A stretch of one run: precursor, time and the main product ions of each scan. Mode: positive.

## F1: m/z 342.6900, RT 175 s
mz:243.1180 int:100; mz:86.0635 int:71; mz:215.1208 int:65; mz:185.1445 int:33; mz:185.0503 int:31; mz:70.0293 int:30; mz:183.1280 int:23; mz:183.0912 int:22; mz:116.0416 int:19; mz:110.0419 int:18; mz:213.0684 int:18; mz:230.0969 int:15; mz:213.0470 int:14; mz:244.1209 int:13; mz:72.0457 int:11; mz:211.1267 int:11; mz:195.0351 int:9; mz:197.1094 int:9; mz:132.0761 int:9; mz:129.0753 int:8; mz:319.0863 int:8; mz:229.1370 int:8

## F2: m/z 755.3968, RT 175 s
mz:229.1382 int:100; mz:440.2456 int:72; mz:212.0850 int:68; mz:244.1137 int:26; mz:441.2487 int:20; mz:230.1413 int:14; mz:184.0877 int:12; mz:343.1885 int:8; mz:213.0877 int:8; mz:527.2438 int:8; mz:316.1397 int:8; mz:167.0592 int:7; mz:755.3964 int:7; mz:86.0634 int:6; mz:309.1382 int:6; mz:413.1973 int:6; mz:195.0569 int:5; mz:423.2192 int:5; mz:70.0294 int:5; mz:201.1045 int:5; mz:203.0476 int:4; mz:553.3328 int:4

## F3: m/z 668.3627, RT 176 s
mz:229.1381 int:100; mz:212.0850 int:56; mz:440.2454 int:47; mz:230.1412 int:14; mz:441.2485 int:13; mz:184.0875 int:11; mz:201.1046 int:9; mz:343.1886 int:8; mz:167.0593 int:7; mz:309.1367 int:7; mz:213.0876 int:7; mz:326.1616 int:6; mz:195.0570 int:6; mz:70.0294 int:5; mz:423.2184 int:5; mz:229.1029 int:3; mz:264.1207 int:3; mz:377.2110 int:2; mz:183.1286 int:2; mz:292.1173 int:2

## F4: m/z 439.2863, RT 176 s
mz:229.1380 int:100; mz:326.1970 int:68; mz:183.1283 int:23; mz:70.0294 int:17; mz:230.1414 int:16; mz:211.1255 int:14; mz:327.2003 int:14; mz:86.0635 int:9; mz:126.0277 int:9; mz:98.0290 int:8; mz:195.0926 int:4; mz:184.1316 int:3; mz:167.0956 int:2; mz:212.1284 int:2; mz:215.1211 int:2

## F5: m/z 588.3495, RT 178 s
mz:263.1363 int:100; mz:183.1284 int:71; mz:211.1258 int:64; mz:235.1393 int:42; mz:326.1976 int:28; mz:473.2832 int:24; mz:122.0436 int:22; mz:264.1385 int:20; mz:116.0420 int:14; mz:229.1382 int:14; mz:588.3488 int:12; mz:445.2870 int:12; mz:360.1944 int:11; mz:212.1289 int:10; mz:344.1720 int:9; mz:474.2859 int:9; mz:110.0421 int:9; mz:70.0293 int:9; mz:184.1323 int:8; mz:327.2003 int:7; mz:236.1416 int:7; mz:95.0286 int:7

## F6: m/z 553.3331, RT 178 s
mz:326.1971 int:100; mz:229.1381 int:89; mz:200.1203 int:27; mz:327.2003 int:22; mz:230.1414 int:13; mz:228.1177 int:7; mz:70.0294 int:7; mz:155.0943 int:5; mz:195.0931 int:4; mz:183.0923 int:4; mz:126.0279 int:4; mz:86.0635 int:4; mz:201.1231 int:4; mz:325.1768 int:3; mz:141.0769 int:3; mz:328.2032 int:3

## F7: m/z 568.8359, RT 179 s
mz:230.0969 int:100; mz:468.2416 int:21; mz:226.1017 int:19; mz:213.0692 int:13; mz:339.1933 int:13; mz:231.0996 int:13; mz:469.2445 int:6; mz:70.0294 int:6; mz:133.0344 int:6; mz:129.0754 int:5; mz:553.3333 int:3; mz:329.1719 int:3; mz:340.1960 int:3; mz:243.1213 int:3; mz:198.1048 int:3; mz:567.3135 int:3; mz:86.0635 int:3; mz:227.1047 int:3; mz:183.1288 int:2; mz:440.2451 int:2; mz:356.2126 int:2

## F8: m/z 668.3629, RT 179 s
mz:229.1380 int:100; mz:212.0850 int:49; mz:440.2449 int:33; mz:230.1409 int:13; mz:245.0986 int:12; mz:184.0877 int:11; mz:441.2466 int:10; mz:201.1045 int:10; mz:167.0591 int:8; mz:244.1135 int:8; mz:343.1884 int:7; mz:70.0293 int:7; mz:309.1350 int:7; mz:326.1608 int:6; mz:195.0568 int:6; mz:213.0875 int:5; mz:601.2966 int:5; mz:183.1281 int:4; mz:215.1204 int:4; mz:326.1974 int:4; mz:423.2165 int:3; mz:233.1482 int:3

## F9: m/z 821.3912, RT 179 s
mz:527.2802 int:100; mz:528.2831 int:28; mz:821.3889 int:14; mz:323.1609 int:9; mz:244.1139 int:9; mz:430.2245 int:9; mz:392.1571 int:8; mz:295.0993 int:6; mz:226.1014 int:6; mz:529.2850 int:5; mz:267.1029 int:5; mz:440.2445 int:5; mz:229.1375 int:5; mz:428.2093 int:4; mz:328.1555 int:4; mz:410.1969 int:4; mz:509.2704 int:3; mz:617.2759 int:3; mz:314.1598 int:3; mz:326.1976 int:2; mz:195.0930 int:2; mz:431.2265 int:2

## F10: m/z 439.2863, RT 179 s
mz:183.1284 int:100; mz:229.1379 int:95; mz:211.1260 int:84; mz:326.1969 int:58; mz:70.0295 int:27; mz:86.0634 int:20; mz:327.2000 int:15; mz:116.0424 int:15; mz:184.1317 int:14; mz:230.1407 int:14; mz:212.1287 int:12; mz:324.2179 int:12; mz:126.0275 int:9; mz:98.0292 int:9; mz:215.1218 int:7; mz:439.2868 int:6; mz:185.1435 int:5; mz:195.0930 int:4; mz:110.0412 int:3; mz:120.0528 int:3; mz:213.1382 int:3; mz:394.1871 int:3

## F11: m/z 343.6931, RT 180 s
mz:214.1118 int:100; mz:70.0294 int:56; mz:229.1378 int:53; mz:169.0862 int:51; mz:197.0838 int:37; mz:112.0579 int:27; mz:155.0580 int:21; mz:311.1718 int:20; mz:186.1147 int:20; mz:157.0849 int:18; mz:217.1160 int:16; mz:127.0594 int:13; mz:142.0720 int:11; mz:120.0528 int:10; mz:215.1144 int:10; mz:154.0735 int:8; mz:183.1283 int:7; mz:230.1411 int:7; mz:140.0564 int:7; mz:310.1870 int:6; mz:274.1414 int:6; mz:294.1436 int:5

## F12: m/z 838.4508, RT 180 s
mz:594.3249 int:100; mz:838.4506 int:89; mz:365.2105 int:68; mz:337.2142 int:59; mz:595.3277 int:34; mz:230.0972 int:31; mz:609.3399 int:28; mz:366.2137 int:14; mz:252.1198 int:12; mz:245.1131 int:12; mz:338.2171 int:11; mz:183.1286 int:11; mz:610.3431 int:11; mz:577.2974 int:9; mz:581.3443 int:8; mz:155.0580 int:8; mz:217.1157 int:8; mz:741.3965 int:7; mz:596.3293 int:7; mz:440.2460 int:6; mz:399.1967 int:6; mz:512.2847 int:5

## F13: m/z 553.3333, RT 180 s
mz:326.1971 int:100; mz:229.1381 int:89; mz:200.1205 int:26; mz:327.2001 int:23; mz:230.1414 int:13; mz:228.1175 int:7; mz:70.0294 int:6; mz:195.0932 int:5; mz:183.0922 int:4; mz:155.0941 int:4; mz:126.0277 int:4; mz:86.0634 int:3; mz:201.1223 int:3; mz:328.2025 int:3; mz:325.1774 int:3; mz:141.0771 int:2; mz:167.0957 int:2

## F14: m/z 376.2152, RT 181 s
mz:229.1378 int:100; mz:120.0529 int:61; mz:70.0294 int:25; mz:230.1408 int:13; mz:217.1157 int:10; mz:183.1284 int:9; mz:121.0560 int:6; mz:245.1129 int:4; mz:244.1135 int:4; mz:103.0240 int:3; mz:86.0633 int:3; mz:171.1265 int:3; mz:116.0421 int:3; mz:147.0518 int:3; mz:199.1243 int:2; mz:169.1109 int:2

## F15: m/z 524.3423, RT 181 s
mz:169.1114 int:100; mz:197.1091 int:67; mz:185.1445 int:24; mz:213.1421 int:24; mz:116.0422 int:18; mz:312.1806 int:16; mz:310.2006 int:15; mz:70.0293 int:15; mz:170.1140 int:12; mz:215.1214 int:11; mz:198.1121 int:10; mz:86.0635 int:8; mz:136.0497 int:8; mz:183.1284 int:7; mz:217.1160 int:6; mz:211.1257 int:6; mz:120.0529 int:6; mz:229.1383 int:6; mz:263.1250 int:6; mz:233.1122 int:5; mz:261.1093 int:5; mz:245.1112 int:5

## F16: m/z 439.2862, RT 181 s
mz:183.1285 int:100; mz:211.1259 int:80; mz:229.1380 int:21; mz:70.0293 int:20; mz:116.0421 int:19; mz:86.0635 int:14; mz:184.1318 int:14; mz:212.1289 int:12; mz:326.1972 int:10; mz:324.2180 int:9; mz:98.0289 int:5; mz:126.0277 int:5; mz:439.2860 int:4; mz:230.1413 int:3; mz:327.2003 int:2

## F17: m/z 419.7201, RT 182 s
mz:230.0967 int:100; mz:155.0579 int:64; mz:337.2134 int:52; mz:183.1282 int:50; mz:217.1155 int:40; mz:70.0294 int:34; mz:213.0685 int:30; mz:252.1193 int:27; mz:245.1127 int:26; mz:399.1950 int:23; mz:365.2098 int:20; mz:240.1551 int:16; mz:133.0344 int:14; mz:338.2161 int:12; mz:231.0993 int:9; mz:127.0593 int:9; mz:218.1187 int:8; mz:400.1985 int:8; mz:120.0533 int:8; mz:184.1315 int:7; mz:156.0600 int:6; mz:211.1255 int:5

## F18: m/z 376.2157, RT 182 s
mz:229.1377 int:100; mz:120.0529 int:75; mz:70.0293 int:30; mz:230.1400 int:12; mz:217.1155 int:10; mz:183.1282 int:9; mz:121.0559 int:8; mz:86.0632 int:5; mz:103.0237 int:4; mz:245.1125 int:4; mz:110.0422 int:4; mz:116.0428 int:3; mz:166.0632 int:3; mz:183.0918 int:3; mz:185.1438 int:3; mz:171.1276 int:3; mz:244.1128 int:2; mz:308.1603 int:2; mz:72.0454 int:2

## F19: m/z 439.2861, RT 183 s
mz:183.1282 int:100; mz:211.1257 int:75; mz:229.1378 int:24; mz:116.0420 int:23; mz:70.0293 int:23; mz:86.0635 int:18; mz:184.1316 int:15; mz:212.1286 int:10; mz:326.1969 int:10; mz:324.2171 int:8; mz:185.1435 int:6; mz:98.0292 int:5; mz:126.0277 int:5; mz:230.1414 int:4; mz:213.1404 int:3; mz:439.2860 int:3; mz:155.1305 int:2

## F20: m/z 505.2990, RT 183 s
mz:229.1378 int:100; mz:136.0497 int:38; mz:230.1411 int:17; mz:249.1444 int:14; mz:70.0292 int:13; mz:183.1286 int:7; mz:86.0633 int:7; mz:137.0532 int:4; mz:250.1477 int:3; mz:110.0416 int:3; mz:120.0520 int:2; mz:212.0851 int:2

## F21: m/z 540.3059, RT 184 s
mz:215.1211 int:100; mz:200.1203 int:66; mz:308.1857 int:15; mz:216.1242 int:14; mz:537.3014 int:13; mz:155.0941 int:12; mz:409.2384 int:11; mz:228.1171 int:11; mz:183.0919 int:10; mz:86.0634 int:9; mz:201.1225 int:9; mz:70.0294 int:9; mz:391.2268 int:8; mz:316.1757 int:8; mz:141.0768 int:7; mz:211.1260 int:6; mz:183.1285 int:5; mz:195.0933 int:5; mz:230.0972 int:5; mz:426.2657 int:4; mz:538.3039 int:4; mz:312.1812 int:4

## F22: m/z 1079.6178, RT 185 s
mz:852.4868 int:100; mz:1079.6155 int:64; mz:853.4894 int:40; mz:638.3517 int:27; mz:865.4823 int:25; mz:866.4803 int:16; mz:308.1853 int:15; mz:854.4927 int:11; mz:409.2391 int:11; mz:639.3559 int:9; mz:537.3021 int:9; mz:764.4342 int:8; mz:620.3411 int:8; mz:215.1208 int:6; mz:636.3713 int:6; mz:867.4772 int:6; mz:228.1176 int:5; mz:834.4760 int:5; mz:848.4565 int:4; mz:325.1768 int:4; mz:391.2274 int:4; mz:765.4301 int:4

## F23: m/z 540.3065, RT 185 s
mz:215.1210 int:100; mz:200.1200 int:49; mz:308.1850 int:14; mz:216.1246 int:12; mz:537.3012 int:11; mz:201.1050 int:11; mz:409.2367 int:10; mz:155.0940 int:9; mz:70.0294 int:9; mz:183.0923 int:9; mz:228.1173 int:8; mz:391.2262 int:7; mz:86.0633 int:7; mz:211.1259 int:7; mz:316.1761 int:6; mz:183.1285 int:6; mz:141.0770 int:5; mz:195.0926 int:4; mz:426.2662 int:4; mz:538.3028 int:4; mz:230.0969 int:4; mz:417.7331 int:4

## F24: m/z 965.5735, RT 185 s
mz:965.5714 int:100; mz:751.4377 int:35; mz:852.4868 int:16; mz:752.4402 int:14; mz:211.1257 int:11; mz:650.3876 int:11; mz:308.1852 int:9; mz:733.4272 int:9; mz:638.3520 int:9; mz:183.1286 int:7; mz:853.4897 int:7; mz:215.1213 int:7; mz:409.2379 int:6; mz:421.2746 int:6; mz:522.3262 int:5; mz:537.3005 int:5; mz:755.4329 int:5; mz:947.5620 int:4; mz:651.3898 int:4; mz:734.4253 int:4; mz:753.4435 int:4; mz:723.4421 int:4

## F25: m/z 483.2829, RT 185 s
mz:215.1210 int:100; mz:183.1282 int:21; mz:211.1255 int:19; mz:308.1852 int:15; mz:70.0293 int:14; mz:216.1241 int:14; mz:409.2371 int:9; mz:391.2274 int:8; mz:86.0634 int:7; mz:169.1118 int:6; mz:312.1824 int:6; mz:230.0973 int:5; mz:294.1695 int:5; mz:316.1750 int:5; mz:195.0929 int:4; mz:126.0278 int:4; mz:421.2758 int:4; mz:426.2657 int:4; mz:440.2460 int:4; mz:212.1274 int:4; mz:313.1398 int:3; mz:309.1881 int:3

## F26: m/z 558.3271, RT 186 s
mz:263.1250 int:100; mz:360.1833 int:90; mz:361.1863 int:25; mz:264.1284 int:19; mz:70.0294 int:9; mz:171.1271 int:8; mz:126.0276 int:6; mz:195.0930 int:5; mz:199.1250 int:4; mz:362.1893 int:3; mz:167.0956 int:3; mz:166.0637 int:2; mz:98.0287 int:2; mz:229.1383 int:2

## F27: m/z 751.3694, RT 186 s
mz:489.2310 int:100; mz:263.1248 int:83; mz:751.3692 int:80; mz:326.1609 int:61; mz:261.1090 int:53; mz:233.1121 int:33; mz:360.1833 int:32; mz:490.2340 int:31; mz:197.1092 int:29; mz:166.0638 int:28; mz:169.1114 int:25; mz:461.2352 int:21; mz:136.0498 int:17; mz:343.1872 int:16; mz:209.0736 int:15; mz:264.1281 int:14; mz:392.1744 int:14; mz:342.1721 int:12; mz:588.3018 int:12; mz:327.1642 int:12; mz:374.1630 int:11; mz:262.1116 int:9

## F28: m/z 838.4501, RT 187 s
mz:838.4496 int:100; mz:594.3245 int:75; mz:365.2104 int:53; mz:337.2140 int:47; mz:230.0973 int:26; mz:595.3268 int:25; mz:609.3395 int:18; mz:183.1288 int:11; mz:252.1198 int:11; mz:245.1125 int:11; mz:366.2128 int:10; mz:338.2174 int:9; mz:577.2981 int:8; mz:581.3430 int:8; mz:155.0579 int:8; mz:610.3434 int:7; mz:217.1154 int:7; mz:741.3956 int:6; mz:596.3304 int:5; mz:440.2457 int:5; mz:821.4244 int:5; mz:512.2847 int:4

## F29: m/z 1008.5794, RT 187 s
mz:779.4702 int:100; mz:680.4006 int:68; mz:1008.5798 int:68; mz:780.4729 int:41; mz:567.3133 int:34; mz:681.4021 int:25; mz:468.2420 int:22; mz:581.3303 int:17; mz:339.1935 int:15; mz:230.0975 int:14; mz:226.1025 int:13; mz:781.4755 int:13; mz:438.2661 int:12; mz:652.4040 int:11; mz:751.4733 int:10; mz:568.3163 int:10; mz:325.1770 int:10; mz:682.4022 int:7; mz:329.1730 int:6; mz:582.3321 int:5; mz:326.1959 int:5; mz:469.2445 int:5

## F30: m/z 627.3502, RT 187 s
mz:383.2213 int:100; mz:229.1382 int:92; mz:286.1637 int:41; mz:384.2245 int:26; mz:155.0580 int:25; mz:217.1160 int:23; mz:245.1132 int:17; mz:627.3502 int:16; mz:230.1413 int:13; mz:530.2952 int:9; mz:337.2138 int:8; mz:287.1671 int:7; mz:70.0293 int:6; mz:127.0596 int:6; mz:252.1197 int:5; mz:270.1317 int:5; mz:183.1288 int:5; mz:399.1960 int:5; mz:365.2100 int:4; mz:218.1193 int:4; mz:531.2978 int:3; mz:246.1163 int:3

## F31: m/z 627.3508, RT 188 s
mz:383.2214 int:100; mz:229.1382 int:93; mz:286.1638 int:43; mz:155.0580 int:26; mz:384.2248 int:25; mz:217.1161 int:24; mz:245.1132 int:18; mz:627.3497 int:16; mz:230.1412 int:13; mz:530.2957 int:9; mz:287.1666 int:8; mz:337.2140 int:7; mz:70.0294 int:6; mz:127.0596 int:6; mz:252.1197 int:5; mz:183.1285 int:5; mz:399.1964 int:5; mz:270.1316 int:5; mz:218.1189 int:4; mz:365.2104 int:4; mz:246.1167 int:3; mz:531.2985 int:3

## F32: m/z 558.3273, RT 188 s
mz:263.1252 int:100; mz:360.1833 int:96; mz:361.1866 int:26; mz:264.1283 int:20; mz:70.0294 int:9; mz:206.0992 int:8; mz:171.1272 int:8; mz:126.0278 int:6; mz:229.1381 int:5; mz:195.0932 int:5; mz:199.1248 int:5; mz:362.1892 int:3; mz:167.0956 int:3; mz:183.1289 int:2; mz:120.0528 int:2; mz:166.0635 int:2; mz:98.0293 int:2

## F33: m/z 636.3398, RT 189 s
mz:233.1122 int:100; mz:261.1091 int:66; mz:376.1790 int:29; mz:279.1211 int:18; mz:234.1153 int:17; mz:120.0530 int:14; mz:262.1123 int:12; mz:233.1491 int:12; mz:261.1457 int:11; mz:116.0422 int:11; mz:136.0500 int:9; mz:70.0294 int:8; mz:377.1819 int:8; mz:358.2039 int:6; mz:211.1258 int:4; mz:183.1285 int:4; mz:280.1243 int:3; mz:262.1483 int:3; mz:234.1518 int:3; mz:86.0635 int:2

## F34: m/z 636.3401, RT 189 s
mz:233.1122 int:100; mz:261.1090 int:65; mz:376.1788 int:27; mz:279.1209 int:19; mz:234.1152 int:16; mz:120.0529 int:16; mz:233.1488 int:15; mz:261.1458 int:13; mz:262.1123 int:13; mz:116.0423 int:11; mz:136.0500 int:10; mz:70.0293 int:9; mz:377.1817 int:8; mz:183.1286 int:7; mz:358.2033 int:7; mz:244.1135 int:6; mz:211.1260 int:6; mz:280.1235 int:3; mz:86.0634 int:3; mz:234.1516 int:3; mz:262.1483 int:3; mz:229.1378 int:3

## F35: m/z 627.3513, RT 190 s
mz:229.1381 int:100; mz:383.2215 int:95; mz:286.1637 int:41; mz:155.0580 int:34; mz:217.1161 int:29; mz:384.2245 int:24; mz:245.1132 int:22; mz:627.3498 int:17; mz:230.1414 int:15; mz:337.2144 int:13; mz:183.1285 int:11; mz:360.1838 int:10; mz:70.0297 int:10; mz:530.2961 int:9; mz:365.2104 int:9; mz:252.1198 int:7; mz:263.1248 int:7; mz:127.0595 int:7; mz:287.1660 int:6; mz:120.0529 int:6; mz:244.1134 int:6; mz:399.1958 int:6

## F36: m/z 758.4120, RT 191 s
mz:344.1726 int:100; mz:588.3024 int:30; mz:227.0858 int:28; mz:217.1159 int:18; mz:345.1754 int:18; mz:245.1125 int:14; mz:589.3050 int:11; mz:199.0886 int:10; mz:268.1521 int:9; mz:491.2469 int:7; mz:229.1015 int:6; mz:758.4123 int:6; mz:229.1384 int:6; mz:247.1141 int:5; mz:70.0294 int:4; mz:387.2321 int:4; mz:326.1612 int:4; mz:471.2198 int:4; mz:415.2277 int:3; mz:228.0890 int:3; mz:171.0908 int:3; mz:218.1191 int:3

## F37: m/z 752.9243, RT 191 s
mz:215.1213 int:100; mz:344.1729 int:81; mz:653.3619 int:51; mz:229.1382 int:44; mz:588.3022 int:40; mz:453.2412 int:39; mz:340.1521 int:35; mz:638.3521 int:27; mz:654.3659 int:21; mz:226.1016 int:20; mz:635.3517 int:20; mz:530.2948 int:18; mz:636.3413 int:17; mz:316.1764 int:16; mz:227.0863 int:15; mz:216.1248 int:15; mz:326.1973 int:15; mz:425.2455 int:14; mz:217.1167 int:11; mz:522.2656 int:11; mz:540.2773 int:11; mz:454.2429 int:11

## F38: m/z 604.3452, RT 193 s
mz:166.0387 int:100; mz:279.1322 int:68; mz:183.1285 int:63; mz:211.1259 int:60; mz:326.1976 int:26; mz:229.1379 int:24; mz:376.1909 int:24; mz:251.1354 int:23; mz:261.1194 int:21; mz:249.1196 int:17; mz:277.1161 int:17; mz:110.0417 int:17; mz:489.2783 int:15; mz:116.0421 int:12; mz:164.0228 int:12; mz:280.1351 int:12; mz:138.0407 int:10; mz:167.0414 int:9; mz:212.1289 int:9; mz:346.1778 int:9; mz:70.0294 int:9; mz:184.1316 int:8

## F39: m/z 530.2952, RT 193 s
mz:229.1379 int:100; mz:155.0578 int:46; mz:127.0596 int:36; mz:230.1414 int:15; mz:70.0293 int:12; mz:120.0529 int:8; mz:284.1258 int:7; mz:183.1284 int:5; mz:156.0605 int:5; mz:302.1378 int:5; mz:217.1160 int:5; mz:376.2151 int:3; mz:274.1412 int:3; mz:245.1124 int:3; mz:128.0627 int:3

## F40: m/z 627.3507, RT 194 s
mz:229.1380 int:100; mz:383.2213 int:92; mz:286.1636 int:43; mz:155.0578 int:30; mz:627.3495 int:25; mz:384.2240 int:22; mz:217.1160 int:21; mz:245.1130 int:18; mz:230.1413 int:14; mz:337.2139 int:10; mz:70.0293 int:9; mz:530.2950 int:9; mz:287.1672 int:7; mz:183.1284 int:7; mz:127.0597 int:6; mz:252.1189 int:6; mz:365.2105 int:6; mz:270.1313 int:6; mz:399.1967 int:4; mz:120.0529 int:4; mz:246.1158 int:4; mz:230.0961 int:4

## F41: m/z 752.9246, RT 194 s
mz:215.1210 int:100; mz:653.3635 int:34; mz:340.1519 int:29; mz:344.1720 int:29; mz:229.1376 int:26; mz:453.2407 int:24; mz:638.3505 int:24; mz:244.1135 int:21; mz:226.1012 int:19; mz:654.3616 int:15; mz:636.3376 int:15; mz:560.3065 int:13; mz:230.0971 int:13; mz:635.3503 int:12; mz:316.1765 int:12; mz:588.3027 int:12; mz:537.2991 int:10; mz:454.2377 int:10; mz:216.1247 int:9; mz:425.2469 int:9; mz:245.1118 int:9; mz:639.3536 int:9

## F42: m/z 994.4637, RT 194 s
mz:376.1782 int:100; mz:261.1093 int:86; mz:619.2734 int:51; mz:799.4378 int:41; mz:233.1118 int:33; mz:506.1872 int:32; mz:359.1117 int:23; mz:489.2679 int:22; mz:618.2891 int:22; mz:377.1810 int:22; mz:229.1377 int:21; mz:505.2020 int:18; mz:620.2779 int:18; mz:781.4630 int:18; mz:994.4624 int:18; mz:879.3963 int:15; mz:591.2781 int:15; mz:326.1976 int:15; mz:800.4399 int:15; mz:583.3231 int:14; mz:279.1202 int:14; mz:440.2451 int:13

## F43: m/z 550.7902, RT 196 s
mz:230.0968 int:100; mz:337.2140 int:37; mz:365.2102 int:26; mz:136.0498 int:20; mz:235.1279 int:17; mz:183.1287 int:15; mz:213.0689 int:14; mz:217.1160 int:14; mz:155.0578 int:13; mz:231.0997 int:13; mz:245.1129 int:11; mz:252.1196 int:11; mz:263.1247 int:10; mz:70.0295 int:9; mz:338.2171 int:8; mz:399.1960 int:8; mz:366.2130 int:7; mz:133.0346 int:6; mz:240.1549 int:5; mz:360.1828 int:4; mz:236.1311 int:3; mz:211.1262 int:2

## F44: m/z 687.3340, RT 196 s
mz:229.1381 int:100; mz:685.3687 int:27; mz:440.2452 int:20; mz:212.0847 int:18; mz:217.0645 int:17; mz:534.2177 int:13; mz:230.1413 int:13; mz:288.1063 int:7; mz:282.0747 int:6; mz:70.0291 int:6; mz:647.3035 int:6; mz:183.1290 int:6; mz:167.0589 int:6; mz:441.2473 int:5; mz:309.1359 int:5; mz:535.2203 int:4; mz:343.1880 int:4; mz:189.0666 int:4; mz:211.1257 int:4; mz:230.0972 int:3; mz:516.2090 int:3; mz:326.1970 int:3

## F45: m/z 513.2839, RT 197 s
mz:245.0986 int:100; mz:455.2609 int:31; mz:171.1272 int:29; mz:342.1718 int:28; mz:472.2877 int:15; mz:246.1021 int:14; mz:427.2650 int:14; mz:120.0530 int:12; mz:217.1158 int:12; mz:70.0294 int:10; mz:456.2638 int:10; mz:358.2042 int:9; mz:199.1246 int:9; mz:195.0932 int:7; mz:343.1750 int:7; mz:486.2679 int:7; mz:227.0858 int:6; mz:209.0736 int:5; mz:72.0453 int:5; mz:473.2912 int:5; mz:428.2679 int:4; mz:126.0277 int:4

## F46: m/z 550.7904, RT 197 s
mz:230.0969 int:100; mz:337.2137 int:37; mz:365.2100 int:26; mz:136.0498 int:21; mz:235.1277 int:17; mz:183.1285 int:16; mz:155.0578 int:15; mz:213.0690 int:15; mz:217.1158 int:14; mz:231.0995 int:14; mz:245.1129 int:12; mz:252.1189 int:11; mz:263.1247 int:10; mz:70.0293 int:10; mz:399.1964 int:8; mz:338.2164 int:8; mz:366.2132 int:7; mz:133.0346 int:6; mz:240.1549 int:5; mz:211.1265 int:4; mz:360.1839 int:4; mz:236.1308 int:3

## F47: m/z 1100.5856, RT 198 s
mz:594.3247 int:100; mz:1100.5844 int:75; mz:365.2103 int:46; mz:595.3244 int:36; mz:838.4498 int:33; mz:337.2140 int:28; mz:609.3397 int:16; mz:230.0970 int:16; mz:871.4764 int:16; mz:839.4509 int:16; mz:366.2135 int:9; mz:872.4781 int:8; mz:245.1134 int:8; mz:360.1836 int:7; mz:596.3273 int:7; mz:263.1249 int:7; mz:577.2990 int:6; mz:217.1157 int:6; mz:440.2451 int:6; mz:610.3415 int:5; mz:338.2163 int:5; mz:399.1958 int:5

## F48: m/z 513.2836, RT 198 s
mz:245.0986 int:100; mz:455.2607 int:32; mz:283.1160 int:30; mz:342.1723 int:29; mz:171.1273 int:29; mz:70.0293 int:20; mz:120.0528 int:18; mz:217.1161 int:16; mz:227.0854 int:15; mz:427.2643 int:15; mz:246.1030 int:14; mz:472.2878 int:14; mz:116.0418 int:13; mz:456.2645 int:11; mz:358.2039 int:10; mz:199.1245 int:9; mz:195.0928 int:9; mz:199.0882 int:9; mz:344.1732 int:9; mz:486.2666 int:8; mz:343.1748 int:8; mz:229.1381 int:7

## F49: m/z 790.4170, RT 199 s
mz:383.2216 int:100; mz:790.4162 int:82; mz:229.1381 int:61; mz:286.1638 int:28; mz:384.2248 int:22; mz:261.1093 int:21; mz:233.1122 int:16; mz:530.2950 int:16; mz:155.0580 int:12; mz:245.1136 int:9; mz:120.0530 int:9; mz:408.1859 int:9; mz:230.1415 int:8; mz:136.0497 int:8; mz:217.1159 int:7; mz:337.2143 int:6; mz:562.2647 int:6; mz:627.3513 int:5; mz:531.2985 int:5; mz:390.1746 int:5; mz:505.2416 int:5; mz:287.1664 int:4

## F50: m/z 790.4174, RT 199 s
mz:383.2218 int:100; mz:790.4164 int:76; mz:229.1380 int:67; mz:286.1638 int:30; mz:384.2250 int:22; mz:261.1091 int:22; mz:233.1121 int:18; mz:530.2952 int:15; mz:155.0579 int:14; mz:120.0529 int:11; mz:245.1136 int:10; mz:136.0497 int:9; mz:408.1855 int:9; mz:230.1408 int:8; mz:217.1159 int:8; mz:627.3514 int:6; mz:390.1740 int:6; mz:70.0293 int:6; mz:337.2137 int:6; mz:505.2427 int:6; mz:562.2647 int:5; mz:531.2988 int:5

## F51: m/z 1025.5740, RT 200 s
mz:1025.5714 int:100; mz:827.4339 int:90; mz:682.3936 int:47; mz:828.4344 int:45; mz:583.3232 int:43; mz:781.4639 int:38; mz:683.3978 int:17; mz:782.4651 int:17; mz:455.2610 int:16; mz:829.4387 int:16; mz:342.1711 int:16; mz:584.3231 int:12; mz:554.3314 int:11; mz:344.1730 int:10; mz:229.1383 int:9; mz:197.1091 int:9; mz:926.5063 int:9; mz:244.1127 int:8; mz:486.2667 int:8; mz:245.0998 int:7; mz:555.3309 int:7; mz:654.4022 int:7

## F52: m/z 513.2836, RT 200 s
mz:283.1159 int:100; mz:245.0990 int:72; mz:70.0291 int:34; mz:116.0421 int:29; mz:455.2603 int:26; mz:342.1724 int:20; mz:171.1273 int:19; mz:255.1182 int:16; mz:120.0524 int:15; mz:227.0866 int:15; mz:217.1153 int:14; mz:284.1191 int:14; mz:229.1380 int:14; mz:246.1020 int:13; mz:472.2889 int:11; mz:427.2640 int:9; mz:244.1138 int:9; mz:239.1231 int:9; mz:358.2039 int:9; mz:199.0886 int:9; mz:456.2632 int:8; mz:183.1280 int:8

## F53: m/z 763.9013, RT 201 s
mz:244.1135 int:100; mz:245.1155 int:17; mz:656.3256 int:14; mz:147.0519 int:13; mz:365.2097 int:10; mz:337.2142 int:9; mz:609.3389 int:6; mz:657.3282 int:6; mz:217.1158 int:5; mz:227.0855 int:5; mz:263.1249 int:5; mz:360.1836 int:4; mz:230.0969 int:4; mz:357.2032 int:4; mz:413.1974 int:3; mz:183.1286 int:3; mz:326.1961 int:3; mz:235.1281 int:3; mz:70.0292 int:3; mz:366.2110 int:3; mz:229.1367 int:2; mz:246.1170 int:2

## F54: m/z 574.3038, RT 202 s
mz:187.0873 int:100; mz:116.0419 int:68; mz:229.1372 int:47; mz:183.1284 int:24; mz:215.0844 int:23; mz:70.0293 int:23; mz:244.1141 int:22; mz:110.0417 int:19; mz:211.1266 int:19; mz:251.1350 int:17; mz:215.1208 int:17; mz:474.7416 int:17; mz:195.0927 int:17; mz:326.1974 int:17; mz:475.2388 int:12; mz:188.0909 int:12; mz:171.1261 int:11; mz:245.1112 int:10; mz:120.0530 int:10; mz:217.1145 int:9; mz:366.1694 int:9; mz:142.0607 int:8

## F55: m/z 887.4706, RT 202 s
mz:383.2213 int:100; mz:627.3500 int:41; mz:229.1377 int:25; mz:384.2249 int:20; mz:628.3536 int:14; mz:887.4698 int:13; mz:286.1635 int:10; mz:245.1126 int:10; mz:217.1158 int:8; mz:365.2102 int:8; mz:263.1246 int:8; mz:360.1829 int:8; mz:480.2773 int:7; mz:337.2138 int:7; mz:399.1958 int:6; mz:530.2947 int:5; mz:507.2571 int:3; mz:790.4147 int:3; mz:155.0576 int:3; mz:235.1279 int:3; mz:661.3354 int:3; mz:230.1418 int:3

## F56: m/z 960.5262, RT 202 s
mz:454.2613 int:100; mz:383.2215 int:50; mz:960.5264 int:39; mz:326.1974 int:38; mz:698.3892 int:30; mz:229.1383 int:27; mz:244.1134 int:23; mz:548.2714 int:23; mz:455.2646 int:22; mz:627.3505 int:22; mz:245.1119 int:18; mz:365.2090 int:16; mz:217.1164 int:15; mz:699.3892 int:14; mz:300.1796 int:13; mz:337.2146 int:11; mz:215.1211 int:11; mz:792.3956 int:11; mz:213.1055 int:11; mz:263.1242 int:11; mz:384.2242 int:10; mz:326.1621 int:10

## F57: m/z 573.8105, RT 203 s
mz:474.7397 int:100; mz:475.2411 int:66; mz:171.1271 int:33; mz:426.2116 int:26; mz:475.7424 int:20; mz:426.7130 int:15; mz:215.1213 int:14; mz:199.1248 int:13; mz:70.0295 int:11; mz:425.2044 int:8; mz:229.1378 int:8; mz:344.1732 int:6; mz:217.1165 int:6; mz:195.0933 int:5; mz:72.0454 int:5; mz:227.0860 int:4; mz:172.1302 int:4; mz:427.2143 int:4; mz:247.1283 int:4; mz:187.0871 int:4; mz:425.7052 int:4; mz:245.1129 int:4

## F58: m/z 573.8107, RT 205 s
mz:474.7396 int:100; mz:475.2407 int:67; mz:171.1271 int:42; mz:426.2121 int:30; mz:475.7426 int:19; mz:426.7126 int:16; mz:199.1246 int:14; mz:70.0293 int:13; mz:425.2053 int:9; mz:229.1380 int:8; mz:217.1155 int:8; mz:344.1724 int:7; mz:72.0453 int:6; mz:215.1220 int:6; mz:172.1306 int:6; mz:116.0422 int:6; mz:245.1123 int:6; mz:427.2149 int:5; mz:195.0936 int:5; mz:425.7059 int:5; mz:230.0970 int:5; mz:227.0853 int:4

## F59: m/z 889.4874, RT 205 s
mz:383.2216 int:100; mz:627.3505 int:33; mz:229.1382 int:31; mz:384.2247 int:21; mz:889.4868 int:19; mz:286.1638 int:14; mz:628.3535 int:12; mz:245.1130 int:11; mz:217.1160 int:10; mz:263.1251 int:9; mz:360.1835 int:8; mz:399.1960 int:6; mz:530.2959 int:5; mz:235.1280 int:4; mz:155.0578 int:4; mz:230.1410 int:4; mz:790.4169 int:3; mz:337.2139 int:3; mz:385.2268 int:3; mz:629.3563 int:3; mz:507.2570 int:3; mz:661.3355 int:2

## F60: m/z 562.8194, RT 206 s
mz:344.1724 int:100; mz:227.0857 int:83; mz:171.1273 int:78; mz:455.2607 int:69; mz:199.0886 int:58; mz:342.1723 int:51; mz:472.2884 int:36; mz:245.1115 int:34; mz:229.1017 int:32; mz:199.1251 int:30; mz:427.2656 int:25; mz:555.3292 int:23; mz:456.2645 int:23; mz:345.1753 int:22; mz:70.0294 int:22; mz:217.1162 int:21; mz:326.1611 int:21; mz:120.0529 int:20; mz:486.2681 int:19; mz:118.0581 int:18; mz:292.1533 int:18; mz:358.2051 int:17

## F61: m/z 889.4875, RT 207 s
mz:383.2214 int:100; mz:229.1380 int:34; mz:627.3500 int:32; mz:384.2243 int:21; mz:889.4866 int:18; mz:286.1634 int:15; mz:628.3531 int:12; mz:245.1127 int:11; mz:217.1161 int:11; mz:263.1249 int:10; mz:360.1829 int:8; mz:399.1961 int:6; mz:530.2952 int:5; mz:235.1278 int:5; mz:155.0579 int:4; mz:230.1409 int:4; mz:790.4174 int:3; mz:385.2274 int:3; mz:337.2139 int:3; mz:365.2098 int:3; mz:629.3555 int:3; mz:507.2569 int:3

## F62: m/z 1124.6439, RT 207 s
mz:926.5035 int:100; mz:1124.6427 int:57; mz:927.5033 int:52; mz:781.4637 int:52; mz:583.3231 int:41; mz:782.4647 int:24; mz:928.5053 int:19; mz:584.3216 int:14; mz:455.2615 int:14; mz:344.1726 int:14; mz:342.1719 int:11; mz:472.2370 int:10; mz:653.4028 int:9; mz:783.4670 int:7; mz:682.3928 int:6; mz:585.3226 int:5; mz:472.2871 int:5; mz:929.5090 int:5; mz:454.2253 int:4; mz:654.4063 int:4; mz:244.1137 int:4; mz:555.3281 int:4

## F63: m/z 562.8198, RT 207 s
mz:344.1726 int:100; mz:171.1273 int:91; mz:227.0856 int:90; mz:455.2605 int:70; mz:199.0881 int:64; mz:342.1725 int:51; mz:245.1109 int:44; mz:244.1136 int:39; mz:472.2882 int:37; mz:199.1250 int:36; mz:70.0295 int:33; mz:229.1013 int:31; mz:229.1381 int:30; mz:217.1165 int:29; mz:427.2653 int:27; mz:456.2638 int:25; mz:120.0531 int:24; mz:326.1600 int:24; mz:358.2043 int:21; mz:118.0583 int:20; mz:72.0455 int:20; mz:555.3279 int:20

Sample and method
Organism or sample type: Roseomonas sp.
Mass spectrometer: impact HD
Setting: human skin isolate
Extract: SPE HLB, 100% MeOH elution
Material: culture extract of skin isolate
Medium: TSB
Study: Human Skin Microbiome Isolates
Tags: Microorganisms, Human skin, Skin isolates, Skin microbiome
